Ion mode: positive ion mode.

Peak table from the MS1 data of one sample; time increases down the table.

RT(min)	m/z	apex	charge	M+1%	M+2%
17.56	673.893	5.2e1	-	-	-
17.56	727.721	3.9e1	-	-	-
17.57	668.621	9.5e1	-	-	-
17.57	482.460	5.3e1	-	-	-
17.58	586.551	8.0e1	-	-	-
17.59	679.665	7.5e1	-	-	-
17.59	493.458	4.1e1	-	-	-
17.60	591.568	9.7e1	-	-	-
17.61	626.606	8.5e1	-	-	-
17.61	870.789	6.3e1	-	-	-
17.61	102.092	2.6e1	-	-	-
17.62	401.943	5.5e1	-	-	-
17.63	560.516	8.6e1	-	-	-
17.63	577.556	8.1e1	-	-	-
17.63	938.749	6.1e1	-	-	-
17.63	1278.713	4.0e1	-	-	-
17.66	809.860	8.6e1	-	-	-
17.66	702.657	7.5e1	-	-	-
17.66	710.638	4.3e1	-	-	-
17.66	723.737	2.7e1	-	-	-
17.68	718.742	8.7e1	-	-	-
17.68	1008.799	7.5e1	-	-	-
17.68	520.492	7.4e1	-	-	-
17.68	675.666	6.2e1	-	-	-
17.68	499.929	3.9e1	-	-	-
17.69	945.856	8.1e1	-	-	-
17.70	599.522	7.5e1	-	-	-
17.70	1315.770	5.2e1	-	-	-
17.70	498.515	5.2e1	-	-	-
17.70	1179.759	5.1e1	-	-	-
17.71	668.643	8.4e1	-	-	-
17.71	542.562	5.9e1	-	-	-
17.71	733.671	4.7e1	-	-	-
17.72	413.281	5.1e1	-	-	-
17.72	1280.708	3.2e1	-	-	-
17.72	683.664	5.0e1	-	-	-
17.73	431.917	3.9e1	-	-	-
17.74	623.628	9.6e1	-	-	-
17.74	573.516	6.9e1	-	-	-
17.74	535.505	6.8e1	-	-	-
17.75	493.447	2.8e1	-	-	-
17.76	659.622	8.6e1	-	-	-
17.76	675.642	8.2e1	-	-	-
17.77	651.661	9.6e1	-	-	-
17.77	563.533	8.7e1	-	-	-
17.77	508.491	7.6e1	-	-	-
17.77	667.694	7.5e1	-	-	-
17.77	657.594	5.8e1	-	-	-
17.77	484.485	4.1e1	-	-	-
17.77	551.539	8.6e1	-	-	-
17.77	537.522	7.5e1	-	-	-
17.79	510.509	9.3e1	-	-	-
17.79	589.563	8.8e1	-	-	-
17.79	567.879	3.2e1	-	-	-
17.83	103.509	5.9e1	-	-	-
17.83	148.970	3.2e1	-	-	-
17.84	165.989	4.7e1	-	-	-
17.85	169.982	6.8e1	-	-	-
17.85	114.971	4.3e1	-	-	-
17.86	126.970	4.3e1	-	-	-
17.86	195.996	3.4e1	-	-	-
17.87	110.520	8.1e1	-	-	-
17.87	109.025	4.4e1	-	-	-
17.88	110.524	8.6e1	-	-	-
17.88	156.977	8.3e1	-	-	-
17.88	136.465	2.6e1	-	-	-
17.89	112.965	3.3e1	-	-	-
17.89	103.962	2.1e1	-	-	-
17.92	156.973	8.4e1	-	-	-
17.92	241.891	7.0e1	-	-	-
17.92	158.003	2.4e1	-	-	-
17.93	144.984	3.9e1	-	-	-
17.94	173.959	6.1e1	-	-	-
17.94	537.749	2.8e1	-	-	-
17.94	634.644	1.8e1	-	-	-
17.95	235.951	5.9e1	-	-	-
17.95	633.710	2.4e1	-	-	-
17.95	462.801	2.2e1	-	-	-
17.95	468.806	1.6e1	-	-	-
17.96	171.998	8.9e1	-	-	-
17.96	484.803	7.5e1	-	-	-
17.96	335.879	2.6e1	-	-	-
17.97	128.962	7.7e1	-	-	-
17.97	284.404	2.1e1	-	-	-
17.98	236.956	9.4e1	-	-	-
17.98	576.735	3.3e1	-	-	-
17.98	379.860	3.1e1	-	-	-
17.99	165.447	6.9e1	-	-	-
17.99	159.973	6.6e1	-	-	-
18.00	583.693	2.1e1	-	-	-
18.02	381.831	1.6e1	-	-	-
18.02	103.957	1.1e1	-	-	-
18.03	127.457	1.4e1	-	-	-
18.03	117.954	1.4e1	-	-	-
18.04	139.974	7.7e1	-	-	-
18.04	236.951	6.1e1	-	-	-
18.04	114.966	3.6e1	-	-	-
18.04	309.846	2.0e1	-	-	-
18.04	538.722	1.9e1	-	-	-
18.05	411.834	1.4e1	-	-	-
18.05	111.975	6.3e1	-	-	-
18.05	143.965	4.2e1	-	-	-
18.05	455.774	4.1e1	-	-	-
18.05	133.975	2.3e1	-	-	-
18.06	142.969	9.0e1	-	-	-
18.06	148.477	1.7e1	-	-	-
18.07	165.451	7.9e1	-	-	-
18.07	139.967	7.0e1	-	-	-
18.07	288.887	1.2e1	-	-	-
18.08	223.911	3.5e1	-	-	-
18.08	579.705	2.9e1	-	-	-
18.08	320.359	1.5e1	-	-	-
18.11	166.453	1.5e1	-	-	-
18.11	453.739	1.2e1	-	-	-
18.12	249.393	2.6e1	-	-	-
18.12	100.514	1.8e1	-	-	-
18.12	246.404	1.4e1	-	-	-
18.14	184.986	4.9e1	-	-	-
18.14	174.472	1.1e1	-	-	-
18.14	517.780	8.4e0	-	-	-
18.15	183.988	2.3e1	-	-	-
18.15	263.883	1.8e1	-	-	-
18.16	147.969	3.7e1	-	-	-
18.16	144.994	1.7e1	-	-	-
18.17	310.843	3.7e1	-	-	-
18.17	414.758	2.1e1	-	-	-
18.19	153.966	1.8e1	-	-	-
18.20	187.960	1.7e1	-	-	-
18.20	472.761	7.1e0	-	-	-
18.20	417.844	6.1e0	-	-	-
18.21	156.968	3.4e1	-	-	-
18.21	456.790	1.1e1	-	-	-
18.21	361.799	6.1e0	-	-	-
18.22	411.817	6.1e0	-	-	-
18.23	338.848	6.7e1	-	-	-
18.25	256.889	1.5e1	-	-	-
18.26	258.891	7.1e1	-	-	-
18.26	115.975	1.4e1	-	-	-
18.26	153.956	1.4e1	-	-	-
18.26	138.981	5.1e0	-	-	-
18.27	143.963	4.7e1	-	-	-
18.27	276.886	1.2e1	-	-	-
18.29	142.962	5.2e1	-	-	-
18.29	129.956	5.3e0	-	-	-
18.30	146.964	9.1e0	-	-	-
18.31	304.885	2.7e1	-	-	-
18.31	112.014	1.5e1	-	-	-
18.32	332.879	1.0e1	-	-	-
18.32	242.895	4.2e0	-	-	-
18.32	101.043	9.1e0	-	-	-
18.33	128.959	3.8e1	-	-	-
18.33	282.877	6.1e0	-	-	-
18.35	193.925	7.2e1	-	-	-
18.35	201.003	1.3e1	-	-	-
18.39	262.892	6.1e0	-	-	-
18.39	456.749	6.1e0	-	-	-
18.40	112.973	1.1e1	-	-	-
18.41	142.968	5.7e1	-	-	-
18.42	184.983	2.8e1	-	-	-
18.42	101.048	1.0e1	-	-	-
18.43	182.989	9.4e1	-	-	-
18.43	110.024	2.6e1	-	-	-
18.43	541.751	3.0e0	-	-	-
18.45	490.765	6.1e0	-	-	-
18.46	152.975	6.1e0	-	-	-
18.47	153.956	1.3e1	-	-	-
18.48	131.938	7.1e0	-	-	-
18.48	103.958	5.9e0	-	-	-
18.49	100.942	6.1e0	-	-	-
18.49	130.023	5.0e0	-	-	-
18.50	154.965	1.9e1	-	-	-
18.50	246.878	1.4e1	-	-	-
18.50	107.950	1.1e1	-	-	-
18.50	112.021	7.1e0	-	-	-
18.51	114.973	1.7e1	-	-	-
18.51	293.840	7.8e0	-	-	-
18.53	238.941	1.1e1	-	-	-
18.54	143.961	4.8e1	-	-	-
18.54	140.955	7.1e0	-	-	-
18.55	139.972	4.7e1	-	-	-
18.55	131.967	1.0e1	-	-	-
18.58	110.017	8.1e0	-	-	-
18.59	146.980	6.2e0	-	-	-
18.59	100.518	4.6e0	-	-	-
18.59	142.964	6.2e1	-	-	-
18.59	155.981	7.1e0	-	-	-
18.59	160.999	5.7e0	-	-	-
18.59	129.960	5.2e0	-	-	-
18.60	141.012	1.0e1	-	-	-
18.60	129.045	8.1e0	-	-	-
18.60	131.995	5.1e0	-	-	-
18.61	184.981	2.4e1	-	-	-
18.61	114.968	9.7e0	-	-	-
18.62	130.970	7.8e1	-	-	-
18.62	139.029	1.7e1	-	-	-
18.62	103.962	4.1e0	-	-	-
18.65	100.509	3.0e0	-	-	-
18.65	186.959	5.8e1	-	-	-
18.65	102.025	5.1e0	-	-	-
18.67	143.966	6.3e1	-	-	-
